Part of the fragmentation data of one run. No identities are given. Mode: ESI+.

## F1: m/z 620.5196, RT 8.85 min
115.112 337
173.154 277
231.194 304
608.918 309
611.970 320
616.932 798
617.437 999
617.801 320
617.928 793
618.431 282

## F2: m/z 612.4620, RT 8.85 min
173.154 88
214.155 72
243.177 76
600.434 72
600.933 104
601.434 90
608.947 732
609.449 999
609.950 700
610.450 228

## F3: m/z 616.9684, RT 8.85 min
115.111 400
173.154 852
231.195 389
232.196 473
608.424 694
608.923 872
609.425 494
609.921 452
611.972 999
613.428 641

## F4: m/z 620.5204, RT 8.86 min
173.153 439
598.459 302
608.418 262
610.926 226
611.970 475
612.471 318
616.930 709
617.433 999
617.935 927
618.423 431

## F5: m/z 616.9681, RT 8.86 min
117.089 669
173.153 782
608.423 347
608.921 999
609.415 612
611.975 620
612.475 951
612.971 379
613.434 363
613.934 524

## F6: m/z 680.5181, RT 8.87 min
327.077 399
365.134 159
383.140 511
384.143 145
439.202 494
440.207 177
495.266 229
663.454 999
664.458 468
665.456 109

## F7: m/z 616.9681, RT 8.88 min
115.110 418
173.154 491
608.420 823
608.918 781
609.417 388
611.970 545
612.473 406
612.925 497
613.432 999
613.933 509

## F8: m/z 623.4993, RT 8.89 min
173.153 101
597.954 91
611.971 75
612.471 108
612.978 67
619.912 75
620.484 999
620.987 930
621.489 515
621.991 158

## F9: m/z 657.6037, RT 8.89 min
109.109 92
339.290 999
340.289 349
341.282 137
357.299 123
603.535 277
604.535 215
621.543 198
622.541 103
628.903 96

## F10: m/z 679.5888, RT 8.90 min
327.077 470
328.079 191
365.141 274
383.138 397
384.146 188
439.204 999
440.208 215
495.266 335
663.454 860
664.458 360

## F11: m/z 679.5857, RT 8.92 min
251.048 159
327.074 402
337.105 227
365.140 425
383.141 402
439.204 493
611.421 221
611.923 224
663.454 999
664.462 392

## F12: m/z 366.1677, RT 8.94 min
191.180 999
364.193 949

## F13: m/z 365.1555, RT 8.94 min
107.969 692
129.986 999
149.021 512
183.060 692
230.158 486
243.099 538
280.824 486
281.100 512

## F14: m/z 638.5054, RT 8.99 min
115.111 68
117.090 65
231.197 102
626.979 228
627.476 168
629.458 96
635.489 912
635.990 999
636.493 498
636.992 227

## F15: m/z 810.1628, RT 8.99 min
115.111 709
117.090 564
173.116 483
173.154 999
231.193 596
289.235 451
366.145 419
424.327 548
679.453 580
807.444 661

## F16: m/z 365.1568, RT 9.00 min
142.940 828
243.102 999
347.345 657

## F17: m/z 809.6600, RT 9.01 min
115.111 299
117.091 342
173.153 999
175.135 231
192.955 222
231.194 265
233.172 581
371.241 273
431.983 213
807.449 273

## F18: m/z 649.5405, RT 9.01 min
116.115 470
231.212 548
272.192 470
281.247 647
309.207 548
337.106 999
645.946 725
646.009 587
646.955 862
647.442 705

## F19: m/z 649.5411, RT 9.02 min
107.966 359
337.103 999
338.102 282
640.991 316
641.491 359
645.948 640
646.453 658
646.945 418
647.447 367
647.962 359

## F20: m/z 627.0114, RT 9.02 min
115.111 271
117.090 290
173.154 999
231.196 616
233.175 367
269.719 388
270.220 255
298.740 392
299.240 255
327.763 394

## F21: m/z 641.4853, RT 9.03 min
115.113 47
173.153 47
272.195 42
629.453 41
629.957 53
637.968 640
638.470 999
638.969 490
639.472 241
639.969 56

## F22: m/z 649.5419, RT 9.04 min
115.110 229
117.092 505
337.105 435
641.486 241
641.996 282
645.952 688
646.455 999
646.950 758
647.461 376
647.960 323

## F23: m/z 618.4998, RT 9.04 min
115.113 389
117.091 185
173.154 999
175.132 314
231.195 335
233.175 634
289.240 182
291.215 359
349.255 212
616.937 191

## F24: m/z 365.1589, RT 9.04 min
106.035 513
191.128 594
192.943 540
199.019 513
201.978 540
243.102 999
317.204 540

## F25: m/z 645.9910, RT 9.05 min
117.092 704
173.151 721
231.194 377
337.100 385
637.439 557
637.931 999
640.994 377
641.955 818
642.453 966
643.476 409

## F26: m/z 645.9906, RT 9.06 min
115.110 681
173.151 371
231.195 363
249.057 416
637.441 749
637.936 598
640.992 530
641.490 416
641.948 779
642.452 999

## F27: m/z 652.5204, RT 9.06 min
173.154 98
337.104 78
640.991 63
648.932 145
649.431 105
649.505 935
649.938 77
650.008 999
650.508 532
651.010 133

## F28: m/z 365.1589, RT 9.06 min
152.974 434
195.123 521
226.951 500
231.206 456
243.095 999
319.282 391
323.027 434
335.145 412
347.317 326

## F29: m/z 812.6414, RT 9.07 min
115.112 125
117.089 79
173.152 186
175.134 98
640.440 121
640.956 83
809.618 713
810.116 999
810.618 480
811.119 141

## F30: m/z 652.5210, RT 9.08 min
173.153 50
626.979 49
640.992 67
641.495 53
648.935 93
649.436 71
649.505 999
650.008 812
650.508 376
651.010 172

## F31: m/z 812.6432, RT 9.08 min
115.112 99
117.090 72
173.153 205
231.195 69
233.175 111
801.105 66
809.618 613
810.118 999
810.617 529
811.125 181

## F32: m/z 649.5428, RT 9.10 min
117.091 193
173.155 454
637.945 147
640.988 303
641.495 147
645.952 999
646.457 814
646.958 744
647.457 355
647.953 238

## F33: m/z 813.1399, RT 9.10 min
115.110 176
117.091 111
173.153 209
233.178 106
801.101 86
801.602 127
809.618 903
810.115 999
810.616 660
811.122 311

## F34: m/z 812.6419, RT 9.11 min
115.111 107
173.154 161
175.133 48
231.192 67
233.175 69
640.442 56
809.616 839
810.118 999
810.619 544
811.120 261

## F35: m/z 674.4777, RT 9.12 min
217.181 128
281.245 85
365.134 158
640.445 999
640.944 675
641.451 381
641.948 108
654.939 188
659.535 95
671.503 123

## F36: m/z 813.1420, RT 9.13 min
115.111 113
117.091 53
173.153 128
231.196 79
640.943 46
809.616 866
810.116 999
810.618 746
811.123 360
811.617 108

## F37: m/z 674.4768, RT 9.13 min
241.215 132
283.264 128
337.106 121
361.296 121
365.137 162
640.450 999
640.948 961
641.450 230
671.525 128
674.472 185

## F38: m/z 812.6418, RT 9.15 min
115.112 74
117.091 114
173.154 193
175.132 59
231.195 71
233.174 67
809.615 951
810.118 999
810.617 609
811.118 194

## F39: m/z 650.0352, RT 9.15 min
115.114 166
173.153 244
337.104 313
626.974 187
640.992 235
646.450 353
646.953 385
647.453 175
647.955 184
648.432 999

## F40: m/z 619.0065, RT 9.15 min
115.113 312
117.090 386
173.153 999
175.133 417
231.195 460
233.175 559
289.237 207
291.217 324
349.259 165
581.421 170

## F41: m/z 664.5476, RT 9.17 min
115.110 393
117.091 523
173.155 547
175.130 393
231.199 523
269.720 428
587.460 452
655.993 999
656.508 619
658.476 428

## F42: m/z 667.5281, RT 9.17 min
115.111 93
117.095 85
199.167 81
653.445 78
655.998 157
656.506 75
664.513 999
665.013 696
665.512 340
666.012 117

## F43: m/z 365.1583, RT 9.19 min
107.964 845
112.087 730
158.962 999
163.070 845
164.077 884
213.165 961
225.140 884
243.099 999

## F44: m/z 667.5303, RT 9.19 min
115.113 94
117.092 60
173.152 141
233.176 68
655.993 87
656.501 143
664.510 999
665.012 723
665.511 430
666.021 142

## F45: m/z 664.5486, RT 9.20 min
115.111 501
117.092 564
173.154 643
175.134 457
231.195 386
233.174 381
269.720 189
655.995 999
656.501 454
657.000 268

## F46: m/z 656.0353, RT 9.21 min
115.111 431
173.155 999
231.195 485
233.175 550
243.178 245
289.232 293
652.479 347
652.995 227
653.487 227
653.520 383

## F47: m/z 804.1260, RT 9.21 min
115.111 313
117.091 240
173.154 748
231.194 191
233.174 245
298.740 191
801.099 672
801.603 999
802.103 420
802.604 238

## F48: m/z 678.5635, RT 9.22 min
115.110 250
117.090 275
337.103 442
365.136 974
670.019 250
674.976 423
675.475 999
675.987 371
676.476 384
676.592 263

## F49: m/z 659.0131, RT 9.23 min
115.111 305
173.153 429
231.195 236
233.174 371
269.720 191
270.219 215
655.994 999
656.500 835
657.000 768
657.495 205

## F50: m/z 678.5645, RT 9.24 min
117.091 198
173.152 198
337.104 274
365.136 736
366.136 271
671.017 215
674.978 496
675.475 999
675.978 395
676.468 295

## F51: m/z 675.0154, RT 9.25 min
115.113 266
173.152 313
337.105 393
365.133 580
667.949 247
670.019 493
670.975 999
671.469 619
671.976 286
672.496 253

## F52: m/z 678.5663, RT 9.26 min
115.112 139
117.090 210
173.153 407
337.105 183
365.133 568
671.009 139
674.976 692
675.478 999
675.979 685
676.477 380

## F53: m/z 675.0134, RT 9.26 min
115.111 258
117.092 279
173.152 432
365.135 478
666.462 237
670.509 195
670.971 792
671.470 999
671.980 203
672.482 246

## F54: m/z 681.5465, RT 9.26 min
173.153 88
337.106 67
365.135 91
677.953 106
678.456 80
678.524 999
678.953 80
679.028 889
679.528 419
680.031 170

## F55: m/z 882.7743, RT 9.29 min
145.123 999
146.124 238
217.181 297
218.183 150
289.237 488
361.295 213
433.354 208
505.408 151
865.696 305
866.704 103

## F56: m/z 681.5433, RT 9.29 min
173.153 75
365.135 70
670.514 78
677.955 126
678.454 95
678.526 999
678.958 92
679.028 910
679.529 433
680.029 220

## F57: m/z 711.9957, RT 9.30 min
365.137 153
366.139 107
656.515 89
658.498 92
669.466 999
669.967 363
670.471 139
670.971 146
688.436 89
709.537 135

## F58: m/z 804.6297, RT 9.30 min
115.112 509
117.091 429
173.154 999
175.133 269
231.195 361
233.174 293
801.104 352
801.601 706
802.102 340
802.607 150

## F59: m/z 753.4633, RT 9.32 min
337.103 58
661.481 53
669.466 999
669.969 757
670.472 418
670.975 93
671.472 86
702.451 51
713.486 60
751.584 67

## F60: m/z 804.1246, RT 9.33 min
115.111 387
117.092 217
173.154 603
231.195 322
233.175 296
289.237 212
801.104 777
801.605 999
802.106 585
802.602 179

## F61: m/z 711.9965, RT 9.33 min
365.137 182
366.140 131
669.467 999
669.790 76
669.967 699
670.478 383
670.840 73
687.425 70
709.522 115
709.579 91

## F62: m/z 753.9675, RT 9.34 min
365.140 56
669.404 61
669.464 945
669.963 999
670.468 249
677.447 68
709.069 63
751.561 102
751.891 58
752.260 58

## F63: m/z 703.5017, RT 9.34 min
365.137 276
366.140 105
656.489 85
669.466 999
669.967 673
670.469 213
670.973 198
671.969 70
680.945 85
701.515 73

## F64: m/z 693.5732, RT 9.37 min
115.118 564
157.126 738
173.150 847
184.893 564
231.195 738
233.173 586
656.510 717
685.015 717
685.528 999
687.499 890

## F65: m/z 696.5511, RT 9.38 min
115.111 93
117.093 113
175.129 108
231.197 95
233.176 124
685.013 103
693.530 839
694.034 999
694.538 538
695.033 242

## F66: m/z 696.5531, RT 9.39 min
115.112 75
117.091 86
173.153 133
175.134 74
685.023 93
685.527 122
693.532 740
694.034 999
694.534 329
695.040 257

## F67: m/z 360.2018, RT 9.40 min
95.049 53
105.032 321
107.968 56
163.075 999
164.077 106
223.131 53
313.212 70
358.339 59

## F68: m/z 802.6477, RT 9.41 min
115.111 202
117.091 153
173.152 433
231.197 110
233.174 205
241.199 147
289.238 204
298.736 113
327.762 121
801.103 999

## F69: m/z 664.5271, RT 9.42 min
115.111 283
117.092 357
173.154 584
231.193 203
233.173 245
655.996 999
656.498 748
656.998 275
658.478 382
658.981 168

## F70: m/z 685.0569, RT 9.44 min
115.112 318
117.091 201
173.153 999
231.196 505
233.174 331
269.721 337
298.742 301
327.761 227
328.261 234
356.784 206

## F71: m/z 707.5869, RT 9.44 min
173.154 255
255.230 196
283.261 155
365.134 999
366.141 263
367.135 141
703.997 400
704.500 788
704.997 658
705.501 337

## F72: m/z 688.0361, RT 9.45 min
115.110 380
173.152 673
231.196 267
233.174 217
269.717 226
298.739 418
327.762 201
685.017 999
685.520 979
686.022 586

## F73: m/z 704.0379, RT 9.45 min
115.111 153
173.152 179
255.238 183
283.263 327
365.134 999
366.140 238
695.484 170
699.992 374
700.497 293
700.987 306

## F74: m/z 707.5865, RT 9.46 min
115.113 261
173.152 168
365.135 744
366.140 270
699.034 254
703.996 999
704.500 713
705.000 586
705.492 484
706.003 233

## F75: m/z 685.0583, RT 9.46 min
115.111 428
117.091 334
173.154 999
175.133 219
231.195 488
233.175 218
269.720 403
289.235 246
298.742 267
327.763 282

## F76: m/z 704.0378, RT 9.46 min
115.110 295
117.092 231
173.155 710
283.264 196
365.136 999
695.472 260
696.493 202
699.993 947
700.488 866
701.005 601

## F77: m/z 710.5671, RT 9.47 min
173.155 70
365.134 194
366.139 86
706.468 88
706.976 148
707.476 117
707.547 999
708.048 734
708.553 489
709.049 176

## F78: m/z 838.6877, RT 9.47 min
115.111 788
137.106 456
173.156 631
233.171 613
399.975 456
531.311 473
589.484 543
698.492 999
699.503 491
835.532 456

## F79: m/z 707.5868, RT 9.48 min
115.112 261
117.091 128
173.153 272
365.134 784
699.039 201
699.532 136
703.994 664
704.497 999
705.000 898
705.500 420

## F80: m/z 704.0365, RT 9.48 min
115.111 259
117.090 200
173.152 301
231.194 256
365.134 506
695.483 200
695.982 156
699.994 999
700.493 462
700.998 278

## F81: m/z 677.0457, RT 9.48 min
115.112 209
173.154 999
175.133 438
231.196 756
233.175 308
283.265 280
291.216 185
337.101 240
365.136 407
465.341 236

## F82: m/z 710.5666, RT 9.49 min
173.154 57
365.133 65
706.472 48
706.975 115
707.477 136
707.548 999
707.975 86
708.050 884
708.548 331
709.050 123

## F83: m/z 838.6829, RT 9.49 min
115.111 999
173.153 794
233.179 465
243.935 342
253.143 369
697.984 383
698.483 479
698.980 712
699.485 561
835.773 356

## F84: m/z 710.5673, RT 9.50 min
115.112 50
173.153 66
706.469 84
706.976 112
707.478 112
707.547 999
707.980 91
708.049 956
708.550 417
709.052 160

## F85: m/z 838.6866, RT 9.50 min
115.112 525
117.091 999
173.154 845
174.160 333
175.134 372
231.198 512
233.175 487
669.440 346
698.490 525
699.008 346

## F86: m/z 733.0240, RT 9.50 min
662.555 107
698.486 999
698.909 90
698.988 768
699.490 518
699.985 127
721.532 107
729.539 114
730.549 244
731.070 100

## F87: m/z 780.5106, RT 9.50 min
696.007 153
696.507 113
697.513 49
698.486 999
698.989 597
699.487 392
700.002 125
777.424 43

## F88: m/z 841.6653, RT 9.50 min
117.092 289
173.153 266
175.134 146
231.195 127
698.486 159
699.490 140
838.635 723
839.140 999
839.634 824
840.140 380

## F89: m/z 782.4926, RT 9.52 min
365.134 47
698.486 999
698.990 638
699.488 305
699.989 179
714.962 41
780.589 56

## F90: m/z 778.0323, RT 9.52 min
117.090 71
693.536 88
696.005 181
696.509 143
697.014 152
698.487 999
698.988 721
699.490 316
700.490 71
775.553 81

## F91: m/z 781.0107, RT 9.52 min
696.005 168
696.515 76
697.006 116
697.508 69
698.487 999
698.987 877
699.488 347
699.990 172
700.489 77
778.450 51

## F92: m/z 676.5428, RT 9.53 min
115.111 575
117.091 392
173.152 999
175.132 408
231.197 484
233.175 310
289.237 249
291.214 247
349.257 249
365.133 336

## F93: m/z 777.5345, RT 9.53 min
693.537 94
694.035 102
696.009 210
696.511 307
697.008 141
698.490 999
698.988 496
699.486 163
699.990 114
775.548 75

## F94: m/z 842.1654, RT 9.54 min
115.112 185
117.092 141
173.152 195
175.132 141
231.194 137
838.635 564
839.137 999
839.639 576
840.150 311
840.650 95

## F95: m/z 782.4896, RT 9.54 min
289.235 50
697.509 65
698.486 999
698.989 879
699.491 388
699.995 98
779.504 53
779.575 57
780.058 57
780.615 51

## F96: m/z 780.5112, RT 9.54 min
696.011 126
696.513 183
697.011 68
697.515 82
698.489 999
698.990 888
699.491 406
699.990 185
700.484 82
706.463 89

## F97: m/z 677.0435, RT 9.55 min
115.111 362
117.091 292
173.153 999
174.158 202
175.134 330
231.196 545
233.173 435
289.238 314
291.215 312
365.137 410

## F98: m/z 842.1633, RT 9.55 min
115.111 140
117.090 112
173.152 111
175.132 83
231.194 87
838.635 999
839.137 829
839.639 701
840.140 335
840.641 147

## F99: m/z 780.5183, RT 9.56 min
696.008 314
696.507 158
697.011 205
698.013 111
698.487 999
698.986 693
699.485 498
699.986 140
778.417 113
778.497 81

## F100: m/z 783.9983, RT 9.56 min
399.049 66
617.518 59
698.485 999
698.988 929
699.489 290
699.988 182
706.976 66
741.971 57
781.081 70
782.438 77

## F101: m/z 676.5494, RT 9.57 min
115.109 339
117.090 322
173.152 999
231.196 624
232.199 196
233.173 273
337.105 420
349.256 261
365.134 693
366.136 196

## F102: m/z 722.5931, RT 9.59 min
115.110 856
173.155 935
174.159 999
233.174 698
292.290 444
487.020 444
705.510 571
714.044 523
714.545 650
719.478 476

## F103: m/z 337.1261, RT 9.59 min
123.940 785
133.083 821
165.925 606
209.003 678
238.905 892
260.987 856
335.177 464
335.218 999

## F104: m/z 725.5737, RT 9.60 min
115.076 82
115.112 87
173.154 124
705.505 73
715.052 77
722.551 999
722.880 72
723.054 893
723.555 424
724.057 254

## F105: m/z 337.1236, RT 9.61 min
151.096 713
184.888 999

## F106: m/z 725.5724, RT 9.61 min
115.112 70
117.092 55
173.153 116
231.196 115
714.539 97
722.553 999
723.054 924
723.141 47
723.556 456
724.058 207

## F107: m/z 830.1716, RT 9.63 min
115.111 453
117.090 474
173.154 999
231.194 848
233.172 367
327.761 216
394.808 273
463.367 216
472.867 280
539.911 194

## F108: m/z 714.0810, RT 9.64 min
115.111 929
173.154 990
231.198 999
233.175 575
298.737 584
327.761 557
356.781 557
385.794 628
710.528 636
711.027 522

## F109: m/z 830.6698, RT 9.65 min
115.113 591
117.091 284
173.152 999
231.194 580
233.179 355
269.715 674
289.235 396
327.761 266
347.274 284
405.312 254

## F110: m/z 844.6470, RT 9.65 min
115.112 50
173.153 89
840.141 41
840.641 60
841.115 540
841.616 999
842.117 533
842.619 209
843.120 68

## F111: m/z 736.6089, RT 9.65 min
117.089 452
173.158 379
181.961 273
227.197 505
686.419 284
732.882 357
733.015 610
733.517 684
734.024 894
734.531 999

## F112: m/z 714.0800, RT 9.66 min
115.111 272
173.153 999
231.196 253
233.174 326
269.719 303
289.237 242
298.740 298
299.243 195
327.764 256
356.782 235

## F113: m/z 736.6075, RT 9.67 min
115.112 206
175.130 242
699.015 200
728.055 212
729.074 176
733.013 999
733.519 848
734.019 515
734.529 497
735.021 297

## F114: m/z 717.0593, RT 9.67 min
115.112 295
173.154 701
175.133 182
231.196 511
233.174 253
269.720 241
714.041 879
714.540 999
715.041 593
715.541 212

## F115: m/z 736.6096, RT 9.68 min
115.112 139
117.092 104
173.153 214
226.954 112
733.013 673
733.518 999
733.626 122
734.017 542
734.522 224
735.025 279

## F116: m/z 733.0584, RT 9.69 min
115.112 314
117.091 208
133.085 196
173.153 410
728.509 286
729.014 999
729.511 859
730.009 247
730.526 252
731.243 398

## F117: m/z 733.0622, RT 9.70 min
115.112 298
117.090 229
173.154 545
309.278 199
728.513 389
728.560 212
729.014 999
729.511 731
730.016 316
730.543 208

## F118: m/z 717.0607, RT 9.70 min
115.111 276
117.091 155
173.153 426
231.194 201
269.720 165
298.739 130
714.038 999
714.539 739
715.041 395
715.545 247

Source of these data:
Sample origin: Homo sapiens
Acquired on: maXis
Material: skin swab
Title: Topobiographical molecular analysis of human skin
